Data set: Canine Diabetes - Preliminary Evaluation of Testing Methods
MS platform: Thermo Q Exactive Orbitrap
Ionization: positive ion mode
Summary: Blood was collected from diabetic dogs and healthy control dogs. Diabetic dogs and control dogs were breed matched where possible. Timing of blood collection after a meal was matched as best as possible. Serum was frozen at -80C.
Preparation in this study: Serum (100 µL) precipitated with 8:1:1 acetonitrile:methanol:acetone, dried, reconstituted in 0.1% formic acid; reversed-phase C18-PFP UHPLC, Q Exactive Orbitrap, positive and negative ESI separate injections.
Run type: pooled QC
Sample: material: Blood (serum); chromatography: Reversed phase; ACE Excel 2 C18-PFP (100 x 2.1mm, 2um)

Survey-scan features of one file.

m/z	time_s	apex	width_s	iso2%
91.0084	802	3.0e5	8	-
119.0254	802	1.6e5	105	-
92.5031	803	2.6e5	10	-
167.0699	803	7.0e5	3	-
200.2004	803	1.5e5	3	-
111.5187	803	6.2e5	86	-
110.9892	803	2.4e5	9	-
193.5035	804	2.1e5	76	-
116.5240	804	3.7e5	85	-
70.9910	804	1.7e5	21	-
88.5089	805	1.4e5	5	-
195.9929	805	6.9e5	140	-
89.0081	805	6.7e5	2	-
91.0083	805	3.0e5	2	-
202.5088	805	1.2e5	69	-
89.0081	806	6.7e5	1	-
396.3310	806	2.5e5	2	-
110.9908	807	2.2e5	3	-
269.2084	807	1.5e5	5	-
394.3282	807	1.3e5	2	-
113.5180	807	4.4e5	281	-
91.0083	808	2.9e5	4	-
97.5144	808	2.4e5	66	-
99.0138	808	2.0e5	14	-
70.0125	808	1.7e5	4	-
211.1687	809	1.2e5	5	-
88.5088	809	1.1e5	1	-
89.0081	809	7.0e5	4	-
70.9910	810	1.6e5	1	-
335.2780	810	5.1e5	2	-
91.0274	810	2.0e5	22	-
357.2601	810	5.5e5	2	-
355.2237	810	1.0e5	2	-
249.1841	810	9.9e4	3	-
110.9893	811	2.6e5	23	-
92.5031	811	3.1e5	19	-
77.9985	811	1.3e5	32	-
137.0372	811	1.1e5	38	-
411.7683	811	1.1e5	61	-
89.0081	811	6.9e5	2	-
167.9982	811	2.2e5	116	-
88.5088	811	1.2e5	3	-
279.1583	812	7.4e5	2	-
89.0081	812	6.1e5	1	-
167.0334	812	3.6e5	2	-
90.0085	812	1.3e5	26	-
149.0230	812	4.1e5	2	-
282.2783	812	1.6e5	2	-
322.2713	812	1.5e5	2	-
300.2890	812	1.1e5	2	-
91.0083	813	2.6e5	2	-
225.1480	813	1.5e5	2	-
336.3098	813	1.1e5	2	-
70.0125	813	1.6e5	22	-
89.0081	813	6.5e5	1	-
337.1036	813	2.7e5	2	-
149.0594	814	1.2e5	3	-
92.0064	814	1.1e5	1	-
88.5088	814	1.0e5	2	-
89.0081	815	6.7e5	4	-
91.0055	815	1.2e5	6	-
181.1583	815	1.4e5	3	-
430.2924	815	1.5e5	2	-
499.3135	815	1.3e5	3	-
199.1688	816	6.9e5	3	-
444.3075	816	4.9e5	3	-
269.1145	816	1.6e5	2	-
248.6012	816	1.5e5	2	-
457.3027	816	1.4e5	3	-
88.5088	816	1.1e5	3	-
70.9910	816	1.8e5	9	-
119.0134	816	1.9e5	95	-
99.0138	817	1.8e5	4	-
131.0222	817	1.4e5	80	-
91.0084	817	3.1e5	6	-
125.5294	817	2.0e5	82	-
247.2260	818	3.8e5	2	-
269.2080	818	3.6e5	2	-
264.2526	818	1.0e5	2	-
100.0138	818	1.7e5	113	-
196.4934	818	1.3e5	53	-
423.7686	818	2.0e5	109	-
112.0480	819	1.1e5	27	-
89.0081	819	6.8e5	2	-
111.0539	820	1.2e5	5	-
91.0083	821	3.2e5	1	-
240.2313	821	1.4e5	10	-
322.2711	821	1.0e5	2	-
282.2784	821	1.6e5	2	-
91.0083	821	3.0e5	3	-
89.0081	823	7.0e5	1	-
99.0137	823	1.8e5	4	-
211.2052	823	1.1e5	6	-
74.0600	823	3.5e5	19	-
89.0081	824	6.3e5	1	-
282.9094	824	1.3e5	108	-
98.5149	824	1.1e5	2	-
181.9878	824	4.0e5	263	-
110.9894	824	2.7e5	26	-
70.9910	824	1.8e5	3	-
91.0084	825	3.4e5	5	-
78.9987	825	1.1e5	38	-
88.5088	826	1.4e5	3	-
255.2309	826	1.1e5	2	-
316.3201	826	1.5e5	3	-
347.1243	827	1.3e5	2	-
325.1423	827	1.1e5	2	-
89.0081	827	6.9e5	3	-
251.0693	827	1.8e5	2	-
279.1008	827	5.0e5	2	-
70.9910	827	1.9e5	12	-
92.5031	828	2.6e5	5	-
89.0081	829	6.5e5	2	-
82.0221	829	1.3e5	7	-
92.0060	829	1.2e5	2	-
204.1378	830	6.3e5	2	-
92.0062	830	1.3e5	2	-
91.0274	830	1.3e5	4	-
383.1929	831	3.5e5	2	-
343.2846	831	1.6e5	65	-
205.0966	831	5.9e5	2	-
188.0701	831	2.0e5	2	-
361.2109	831	1.5e5	2	-
305.1485	831	1.0e5	2	-
406.2692	832	1.2e5	2	-
431.7557	832	1.6e5	42	-
92.5031	833	2.9e5	8	-
82.0220	833	1.0e5	1	-
389.1106	833	3.6e5	3	-
445.2548	833	2.7e5	3	-
405.2621	833	1.9e5	2	-
89.0081	833	7.1e5	4	-
406.1371	833	1.1e5	2	-
411.0926	834	2.6e5	2	23
101.5087	834	1.4e5	103	-
371.1000	834	1.2e5	3	-
390.1112	834	1.2e5	3	-
209.1531	834	5.6e5	2	-
91.0274	834	1.0e5	3	-
91.0084	835	3.3e5	3	-
92.0063	835	9.9e4	5	-
94.0451	836	4.2e5	9	-
110.9879	836	2.4e5	2	-
111.9851	836	1.0e5	19	-
91.0055	836	1.2e5	2	-
322.2941	836	1.4e5	3	-
327.2496	836	1.2e5	3	-
305.2676	837	1.1e5	4	-
82.0221	837	1.0e5	3	-
89.0080	837	6.6e5	2	-
255.2311	838	1.0e5	3	-
89.0081	838	6.7e5	1	-
91.0083	838	3.1e5	2	-
70.9910	839	1.6e5	2	-
130.5330	839	1.5e5	77	-
88.5088	839	1.1e5	4	-
89.0081	839	6.6e5	1	-
111.0543	839	1.1e5	4	-
325.1421	840	1.2e5	2	-
92.0062	840	1.2e5	1	-
316.3201	840	1.3e5	3	-
89.0081	840	7.4e5	1	-
111.9867	841	1.1e5	21	-
92.0064	841	1.2e5	2	-
91.0274	841	1.1e5	5	-
703.5734	842	2.1e5	99	-
149.9878	842	1.0e5	89	-
134.0444	842	1.9e5	2	-
410.3466	842	1.7e5	3	-
88.5088	842	1.1e5	4	-
89.0081	843	6.7e5	3	-
92.5032	843	2.8e5	11	-
114.5160	843	1.2e5	77	-
70.9910	844	1.8e5	2	-
92.0062	844	1.2e5	3	-
111.0508	844	2.9e5	113	-
84.0576	844	9.9e4	26	-
729.5888	845	1.1e5	68	-
88.5088	845	1.0e5	3	-
158.9857	845	1.7e5	161	-
89.0081	846	6.1e5	1	-
94.0451	846	3.4e5	8	-
283.2239	847	1.2e5	3	-
261.2419	847	1.2e5	2	-
92.0063	847	1.1e5	3	-
366.3205	847	4.6e5	2	-
70.9910	847	1.7e5	4	-
89.0081	847	6.4e5	2	-
249.1842	847	4.5e5	2	-
349.2937	847	1.9e5	2	-
283.2624	847	1.1e5	3	-
371.2758	847	2.1e5	3	-
112.0502	848	1.1e5	10	-
89.0081	849	6.5e5	2	-
363.2188	849	3.5e5	2	-
70.9910	849	1.8e5	5	-
300.2888	850	1.5e5	4	-
92.5031	851	3.0e5	5	-
92.0061	851	1.1e5	4	-
89.0081	851	6.7e5	1	-
156.9903	851	4.2e5	195	-
203.1061	851	4.1e5	2	-
91.0084	851	3.8e5	5	-
318.0625	851	1.6e5	2	-
219.6064	851	1.3e5	2	-
327.2496	851	4.3e5	2	-
110.9890	851	2.9e5	17	-
161.0956	851	1.7e5	2	-
228.5925	851	1.5e5	2	-
255.2311	851	1.3e5	3	-
208.0794	851	1.1e5	2	-
84.0575	851	1.1e5	30	-
322.2942	851	5.7e5	2	-
305.2676	851	3.2e5	2	-
322.2368	851	2.0e5	2	-
112.0483	852	1.2e5	62	-
89.0081	852	6.6e5	1	-
111.0543	852	1.3e5	4	-
213.1843	853	2.1e5	4	-
92.0063	853	1.3e5	5	-
89.0081	853	6.0e5	2	-
228.2680	853	2.2e5	4	-
70.9910	854	1.8e5	2	-
283.2623	855	2.1e5	2	-
89.0081	855	5.7e5	2	-
91.0084	855	3.5e5	5	-
88.5088	855	1.1e5	6	-
78.9987	855	9.9e4	25	-
139.0750	857	1.2e5	3	-
251.1998	857	4.4e5	2	-
261.2418	857	2.4e5	2	-
283.2238	857	1.7e5	2	-
92.0062	857	1.1e5	3	-
274.2158	857	1.0e5	2	-
70.9910	857	1.9e5	2	-
219.1737	858	5.7e5	2	-
111.9869	858	1.1e5	33	-
429.3715	858	1.3e5	50	-
502.3726	858	1.2e5	4	-
419.7483	859	1.8e5	78	-
421.2564	859	1.1e5	12	-
269.2467	860	2.4e5	3	-
70.9910	860	1.8e5	4	-
283.2623	860	1.4e5	3	-
81.5204	861	8.0e5	3	-
92.0062	861	1.2e5	1	-
89.0081	862	6.7e5	5	-
81.5203	862	8.0e5	1	-
420.7543	862	1.7e5	53	-
458.3465	862	1.7e5	4	-
92.5031	862	3.0e5	12	-
81.5204	863	7.9e5	1	-
91.0083	864	3.3e5	1	-
328.3199	864	2.0e5	2	-
70.9910	864	1.8e5	3	-
421.7587	864	9.9e4	16	-
89.0081	864	6.8e5	3	-
310.3093	864	1.6e5	3	-
414.3202	865	2.5e5	4	-
91.0084	866	3.3e5	7	-
419.2765	866	1.7e5	3	-
134.0317	866	1.1e5	36	-
89.0081	866	5.5e5	1	-
283.2623	867	5.0e5	2	-
241.2155	867	1.0e5	18	-
432.7555	867	3.1e5	97	-
70.9910	867	2.1e5	4	-
112.0503	867	1.1e5	30	-
89.0081	868	5.7e5	1	-
111.0537	868	1.2e5	4	-
227.1999	868	1.8e5	6	-
89.0081	869	5.8e5	5	-
375.2496	869	1.7e5	3	-
81.5204	869	6.8e5	4	-
370.2940	869	2.6e5	4	-
328.3200	871	1.8e5	3	-
310.3094	871	1.7e5	2	-
262.1430	871	3.5e5	2	-
70.9910	871	1.8e5	2	-
92.5031	872	2.9e5	5	-
92.0064	872	1.2e5	6	-
111.0380	872	5.3e5	3	-
407.7472	872	1.5e5	34	-
433.2574	872	1.8e5	49	-
570.4560	872	1.6e5	5	-
91.0083	873	3.4e5	1	-
111.0536	873	1.6e5	4	-
92.0060	873	1.0e5	3	-
110.9878	873	2.7e5	9	-
113.0705	873	1.2e5	1	-
91.0082	873	3.1e5	1	-
804.5505	874	2.4e5	109	-
89.0080	874	5.5e5	1	-
111.0381	874	5.0e5	4	-
221.1530	874	1.1e5	3	-
81.5204	874	5.7e5	3	-
283.2624	874	4.3e5	3	-
468.3886	874	1.5e5	2	-
110.9896	875	2.9e5	23	-
365.1346	875	3.9e5	6	-
343.1529	875	3.0e5	3	-
375.2496	875	1.4e5	4	-
163.0749	875	6.3e5	3	-
360.1794	875	2.1e5	3	-
89.0081	876	5.4e5	2	-
85.0760	876	3.6e5	2	-
92.0062	876	1.2e5	2	-
81.5204	877	5.7e5	1	-
92.5031	877	2.9e5	11	-
526.4302	877	2.9e5	5	-
403.2466	877	2.1e5	7	-
92.0061	877	1.2e5	2	-
443.2395	878	1.1e5	8	-
81.5204	878	6.0e5	2	-
89.0081	878	5.6e5	2	-
70.9910	878	1.7e5	2	-
424.3621	879	2.3e5	3	-
84.0575	879	1.0e5	7	-
92.0062	879	1.1e5	4	-
70.9909	880	1.6e5	1	-
805.5536	880	1.4e5	62	-
111.0538	880	1.4e5	3	-
299.2572	880	1.0e5	9	-
81.5204	880	4.7e5	2	-
421.7596	880	1.1e5	8	-
482.4040	880	4.9e5	7	7
90.5258	881	5.9e5	2	-
487.3595	881	1.1e5	5	-
92.0062	882	1.1e5	3	-
89.0080	882	5.8e5	5	-
81.5203	882	5.1e5	2	-
313.1423	882	3.9e5	2	-
209.0688	882	3.2e5	2	-
275.2573	882	2.0e5	2	-
297.2396	882	1.7e5	3	-
301.1400	882	1.4e5	2	-
91.0083	883	3.2e5	6	-
70.9909	883	1.7e5	4	-
229.5821	883	5.3e5	2	-
230.5796	883	2.2e5	2	-
208.0688	883	1.0e5	2	-
210.0664	883	1.4e5	2	-
190.0494	883	1.0e5	2	-
91.0081	883	3.3e5	1	-
380.3360	884	4.3e5	2	-
89.5065	884	7.7e5	2	-
228.2315	884	2.5e5	3	-
363.3094	884	1.6e5	3	-
385.2913	884	2.1e5	3	-
89.0081	885	5.2e5	3	-
111.0381	885	4.9e5	4	-
92.0060	885	1.2e5	1	-
91.0083	885	3.6e5	4	-
81.5204	885	4.9e5	5	-
443.3330	885	3.4e5	6	-
438.3778	886	7.9e5	6	5
256.2990	886	3.3e5	9	-
421.3510	886	1.6e5	6	-
89.0081	886	5.5e5	3	-
92.5031	887	2.7e5	2	-
831.5705	887	4.1e5	60	-
91.0083	887	2.9e5	2	-
120.0554	887	1.2e5	11	-
92.0063	888	1.1e5	4	-
336.3096	888	6.0e5	3	-
341.2652	888	3.0e5	3	-
89.5066	888	7.9e5	2	-
319.2832	888	3.1e5	2	-
485.1114	888	2.4e5	3	-
190.0709	888	1.5e5	3	-
486.1128	888	1.2e5	2	-
463.1294	889	5.0e5	3	31
445.1190	889	5.0e5	3	32
223.0625	889	1.6e5	3	-
480.1561	889	4.8e5	3	31
81.5204	889	4.4e5	5	-
84.0575	890	1.1e5	3	-
286.3096	890	3.4e5	4	-
70.9909	890	1.7e5	3	-
92.5031	890	2.6e5	2	-
399.3069	891	5.1e5	5	-
377.3249	891	3.6e5	7	-
526.4302	891	1.1e5	5	-
111.0535	891	1.5e5	2	-
89.5065	892	7.9e5	4	-
92.0062	892	1.2e5	6	-
89.0081	892	5.5e5	4	-
833.5825	892	1.3e5	26	-
830.5667	892	7.4e5	88	-
99.0136	893	1.0e5	3	-
91.0083	893	3.3e5	4	-
92.5031	893	2.9e5	6	-
81.5204	894	3.9e5	1	-
85.0759	894	3.0e5	1	-
91.0082	894	3.0e5	1	-
70.9910	894	1.8e5	6	-
89.5065	894	7.1e5	2	-
89.0081	894	4.9e5	3	-
297.2403	894	1.2e5	3	-
93.5030	894	1.0e5	7	-
